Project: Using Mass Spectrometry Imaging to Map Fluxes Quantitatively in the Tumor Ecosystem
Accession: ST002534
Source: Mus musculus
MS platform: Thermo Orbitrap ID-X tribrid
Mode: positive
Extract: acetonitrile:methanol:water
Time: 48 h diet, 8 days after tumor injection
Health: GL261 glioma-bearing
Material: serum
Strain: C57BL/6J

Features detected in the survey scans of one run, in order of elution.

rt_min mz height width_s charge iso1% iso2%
3.03 128.107 1.1e4 64 - - -
3.03 228.159 1.0e4 53 - - -
3.03 144.138 9.3e3 45 - - -
3.03 149.071 7.7e3 15 - - -
3.03 146.137 7.2e3 19 - - -
3.07 158.118 9.3e4 17 - - -
3.07 147.080 7.5e3 19 - - -
3.07 112.087 7.0e3 17 - - -
3.11 282.279 6.0e4 36 1 16 -
3.11 338.342 3.1e4 40 - - -
3.11 256.263 1.7e4 34 - - -
3.11 684.203 1.5e4 118 1 57 -
3.11 153.110 1.2e4 70 - - -
3.11 267.059 9.9e3 15 - - -
3.14 113.035 7.2e4 15 - - -
3.14 245.077 2.0e4 15 - - -
3.14 114.038 1.7e4 11 - - -
3.14 143.118 1.3e4 17 - - -
3.14 137.040 1.1e4 23 - - -
3.18 475.325 1.9e4 15 - - -
3.18 90.021 1.0e4 70 - - -
3.18 115.041 9.1e3 11 - - -
3.18 137.031 9.0e3 11 - - -
3.21 150.128 9.6e3 64 - - -
3.21 107.073 9.0e3 8 - - -
3.21 137.063 8.0e3 11 - - -
3.25 119.035 1.7e5 19 1 9 -
3.25 150.112 1.6e5 55 - - -
3.25 110.035 1.3e5 19 1 8 -
3.25 295.066 7.6e4 13 1 19 -
3.25 141.059 5.1e4 19 - - -
3.25 94.040 4.1e4 17 - - -
3.25 217.105 1.4e4 17 - - -
3.28 137.048 1.4e5 17 1 15 22
3.28 335.006 4.6e4 17 1 32 48
3.28 175.002 3.4e4 17 - - -
3.28 186.222 3.1e4 30 - - -
3.28 137.052 2.2e4 13 - - -
3.28 138.030 1.9e4 19 - - -
3.28 203.081 1.8e4 15 - - -
